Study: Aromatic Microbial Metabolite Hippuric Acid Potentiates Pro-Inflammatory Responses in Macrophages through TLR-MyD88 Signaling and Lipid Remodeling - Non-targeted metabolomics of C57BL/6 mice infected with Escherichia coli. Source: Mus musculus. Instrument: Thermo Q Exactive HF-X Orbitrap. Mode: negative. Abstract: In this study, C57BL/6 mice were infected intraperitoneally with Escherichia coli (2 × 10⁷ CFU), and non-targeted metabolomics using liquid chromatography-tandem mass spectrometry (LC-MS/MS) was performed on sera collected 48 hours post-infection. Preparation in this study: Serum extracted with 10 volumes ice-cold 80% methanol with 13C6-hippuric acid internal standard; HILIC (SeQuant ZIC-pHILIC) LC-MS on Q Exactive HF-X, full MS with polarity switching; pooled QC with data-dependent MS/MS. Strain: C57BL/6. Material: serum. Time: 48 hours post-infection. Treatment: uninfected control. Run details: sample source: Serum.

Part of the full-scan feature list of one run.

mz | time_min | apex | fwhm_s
279.8805 | 1.27 | 1.1e6 | 9
509.4578 | 1.27 | 1.0e6 | 6
280.5964 | 1.27 | 1.0e6 | 12
417.3014 | 1.27 | 7.4e5 | 4
295.2641 | 1.29 | 4.7e6 | 9
251.1291 | 1.29 | 3.5e6 | 15
355.2643 | 1.29 | 3.1e6 | 7
70.8167 | 1.29 | 2.5e6 | 6
344.1536 | 1.29 | 2.5e6 | 7
232.1757 | 1.29 | 2.5e6 | 7
535.4737 | 1.29 | 2.4e6 | 8
239.2017 | 1.29 | 2.2e6 | 19
70.5638 | 1.29 | 2.1e6 | 9
273.2150 | 1.29 | 1.3e6 | 10
75.8092 | 1.29 | 1.2e6 | 9
75.8098 | 1.29 | 1.0e6 | 9
325.2176 | 1.29 | 8.6e5 | 7
347.2592 | 1.29 | 8.6e5 | 15
365.3426 | 1.29 | 8.5e5 | 8
71.0683 | 1.29 | 6.6e5 | 10
345.2436 | 1.31 | 3.2e6 | 8
70.8172 | 1.31 | 2.5e6 | 9
311.2955 | 1.31 | 2.2e6 | 9
537.4893 | 1.31 | 2.0e6 | 6
363.1815 | 1.31 | 1.7e6 | 12
70.5644 | 1.31 | 1.6e6 | 11
70.0600 | 1.31 | 1.6e6 | 11
357.2802 | 1.31 | 1.5e6 | 10
315.2329 | 1.31 | 1.3e6 | 10
393.1922 | 1.31 | 1.3e6 | 18
377.1970 | 1.31 | 1.2e6 | 19
69.3053 | 1.31 | 1.2e6 | 8
66.9430 | 1.31 | 1.1e6 | 10
563.5051 | 1.31 | 1.1e6 | 9
583.2568 | 1.31 | 1.0e6 | 11
70.0605 | 1.31 | 9.6e5 | 11
208.1469 | 1.31 | 9.2e5 | 15
166.9936 | 1.31 | 9.2e5 | 16
70.0608 | 1.31 | 8.9e5 | 10
254.0501 | 1.31 | 8.8e5 | 12
499.3799 | 1.31 | 6.8e5 | 11
269.2126 | 1.33 | 3.6e6 | 12
249.1863 | 1.33 | 3.0e6 | 15
265.1446 | 1.33 | 2.0e6 | 6
247.1706 | 1.33 | 1.8e6 | 9
283.2276 | 1.33 | 1.4e6 | 10
196.1468 | 1.33 | 1.3e6 | 16
265.1811 | 1.33 | 1.1e6 | 9
266.2213 | 1.33 | 9.5e5 | 8
66.7084 | 1.33 | 8.8e5 | 8
299.2590 | 1.35 | 4.5e6 | 12
213.1861 | 1.35 | 3.3e6 | 9
321.2433 | 1.35 | 3.3e6 | 10
195.1390 | 1.35 | 3.2e6 | 9
377.0701 | 1.35 | 1.2e6 | 8
211.1704 | 1.36 | 4.6e6 | 8
209.1183 | 1.36 | 4.6e6 | 6
221.1547 | 1.36 | 2.8e6 | 9
223.1341 | 1.36 | 2.6e6 | 6
213.1497 | 1.36 | 2.6e6 | 9
240.1605 | 1.36 | 2.1e6 | 7
335.2229 | 1.36 | 2.0e6 | 11
163.1128 | 1.36 | 1.8e6 | 23
293.2123 | 1.36 | 1.7e6 | 11
201.0228 | 1.36 | 1.3e6 | 6
391.1765 | 1.36 | 1.2e6 | 19
379.1763 | 1.36 | 1.1e6 | 15
341.2696 | 1.36 | 9.8e5 | 13
361.2385 | 1.36 | 7.8e5 | 10
279.2250 | 1.38 | 4.5e6 | 9
183.1390 | 1.38 | 3.0e6 | 8
313.2384 | 1.38 | 2.6e6 | 12
187.1339 | 1.38 | 2.3e6 | 16
215.1652 | 1.38 | 1.5e6 | 17
697.2927 | 1.38 | 1.4e6 | 4
263.1652 | 1.38 | 1.1e6 | 6
266.1399 | 1.38 | 1.1e6 | 7
252.1608 | 1.38 | 9.8e5 | 6
157.0869 | 1.38 | 9.0e5 | 6
270.1712 | 1.38 | 6.9e5 | 11
229.1809 | 1.38 | 4.3e5 | 11
171.1390 | 1.40 | 4.5e6 | 11
169.1233 | 1.40 | 3.9e6 | 11
377.1605 | 1.40 | 2.0e6 | 7
243.1967 | 1.40 | 1.8e6 | 11
297.0473 | 1.40 | 1.0e6 | 10
467.3741 | 1.40 | 4.1e5 | 10
291.1965 | 1.42 | 5.0e6 | 16
429.3011 | 1.42 | 2.5e6 | 11
167.1076 | 1.42 | 1.3e6 | 7
359.1863 | 1.42 | 1.1e6 | 3
268.2047 | 1.42 | 9.7e5 | 9
455.3171 | 1.42 | 6.3e5 | 10
473.2831 | 1.42 | 6.3e5 | 9
421.3326 | 1.42 | 5.7e5 | 8
894.5876 | 1.42 | 4.2e5 | 16
155.1076 | 1.44 | 4.8e6 | 3
842.5572 | 1.44 | 3.4e6 | 17
498.2899 | 1.44 | 3.0e6 | 9
157.1233 | 1.44 | 3.0e6 | 135
179.0913 | 1.44 | 2.9e6 | 7
311.2229 | 1.44 | 2.8e6 | 17
866.5572 | 1.44 | 2.5e6 | 16
349.2385 | 1.44 | 2.2e6 | 17
271.1918 | 1.44 | 1.1e6 | 8
221.0820 | 1.44 | 1.1e6 | 16
847.5915 | 1.44 | 9.7e5 | 17
816.5415 | 1.44 | 9.6e5 | 13
165.0920 | 1.44 | 9.2e5 | 6
870.5871 | 1.44 | 8.9e5 | 7
187.0887 | 1.44 | 7.8e5 | 8
840.5406 | 1.44 | 7.2e5 | 13
299.1866 | 1.44 | 6.0e5 | 7
301.1661 | 1.44 | 3.6e5 | 18
223.0284 | 1.46 | 4.3e6 | 18
185.1183 | 1.46 | 1.8e6 | 21
279.1239 | 1.46 | 1.7e6 | 17
257.1759 | 1.46 | 6.5e5 | 19
262.1938 | 1.46 | 6.0e5 | 9
225.0253 | 1.46 | 5.9e5 | 12
162.1155 | 1.46 | 4.9e5 | 9
375.2905 | 1.46 | 4.4e5 | 9
143.1076 | 1.48 | 4.6e6 | 128
844.5733 | 1.48 | 2.0e6 | 18
389.2699 | 1.48 | 1.6e6 | 18
200.1292 | 1.48 | 1.5e6 | 8
240.0594 | 1.48 | 9.2e5 | 17
224.0280 | 1.48 | 6.5e5 | 18
281.2577 | 1.49 | 2.3e6 | 9
279.2422 | 1.49 | 2.2e6 | 8
846.5887 | 1.49 | 1.9e6 | 20
457.3328 | 1.49 | 1.4e6 | 21
154.0999 | 1.49 | 1.4e6 | 18
363.2178 | 1.49 | 1.3e6 | 15
568.2684 | 1.49 | 9.9e5 | 13
255.1605 | 1.49 | 7.3e5 | 19
227.1654 | 1.49 | 7.0e5 | 11
255.2666 | 1.49 | 6.9e5 | 9
241.1446 | 1.49 | 6.7e5 | 19
269.1396 | 1.49 | 6.0e5 | 19
281.2663 | 1.49 | 5.6e5 | 7
350.2418 | 1.49 | 5.3e5 | 12
299.2227 | 1.49 | 5.1e5 | 15
166.0403 | 1.49 | 5.1e5 | 17
347.1864 | 1.49 | 4.7e5 | 13
198.1136 | 1.49 | 4.5e5 | 18
240.1688 | 1.49 | 3.8e5 | 10
263.1286 | 1.49 | 3.1e5 | 13
498.9307 | 1.49 | 3.0e5 | 9
80.9651 | 1.49 | 2.5e5 | 15
361.2022 | 1.51 | 2.4e6 | 16
595.2896 | 1.51 | 1.2e6 | 17
309.2071 | 1.51 | 1.1e6 | 17
283.2280 | 1.51 | 5.6e5 | 12
621.3059 | 1.51 | 5.4e5 | 12
279.2714 | 1.51 | 5.3e5 | 11
229.1445 | 1.51 | 4.8e5 | 18
643.2901 | 1.51 | 3.6e5 | 11
238.1086 | 1.51 | 3.2e5 | 15
149.1076 | 1.53 | 3.2e5 | 9
251.1655 | 1.53 | 2.6e5 | 11
159.1026 | 1.55 | 1.2e6 | 15
763.5617 | 1.55 | 4.5e5 | 18
415.3221 | 1.55 | 4.2e5 | 16
445.2965 | 1.55 | 3.9e5 | 13
449.3274 | 1.55 | 3.5e5 | 9
129.0556 | 1.57 | 4.2e6 | 3
512.2691 | 1.57 | 1.2e6 | 18
871.5924 | 1.57 | 3.4e5 | 11
283.1550 | 1.57 | 2.9e5 | 7
165.0408 | 1.59 | 2.9e6 | 22
526.2845 | 1.59 | 7.2e5 | 18
297.2072 | 1.59 | 6.8e5 | 18
349.0023 | 1.59 | 6.4e5 | 16
187.0109 | 1.59 | 5.4e5 | 10
375.1830 | 1.59 | 3.4e5 | 10
327.2181 | 1.59 | 3.1e5 | 13
546.3208 | 1.59 | 3.0e5 | 9
107.0501 | 1.61 | 1.6e6 | 12
544.2686 | 1.61 | 7.6e5 | 13
756.5559 | 1.61 | 6.1e5 | 15
335.0232 | 1.61 | 4.2e5 | 21
650.3685 | 1.61 | 4.0e5 | 12
199.1340 | 1.61 | 3.4e5 | 6
299.1500 | 1.61 | 2.5e5 | 7
197.1182 | 1.61 | 2.4e5 | 9
112.9855 | 1.63 | 4.2e6 | 33
205.1597 | 1.63 | 1.2e6 | 19
295.1914 | 1.63 | 6.1e5 | 15
526.2947 | 1.63 | 5.3e5 | 26
458.3360 | 1.63 | 4.4e5 | 13
257.1396 | 1.63 | 3.1e5 | 11
569.2722 | 1.63 | 2.9e5 | 9
165.0192 | 1.63 | 2.9e5 | 15
671.4667 | 1.63 | 2.9e5 | 7
167.0576 | 1.63 | 2.7e5 | 9
91.0220 | 1.64 | 3.0e6 | 37
333.0076 | 1.64 | 8.9e5 | 15
169.0870 | 1.64 | 5.7e5 | 23
196.0251 | 1.64 | 3.7e5 | 37
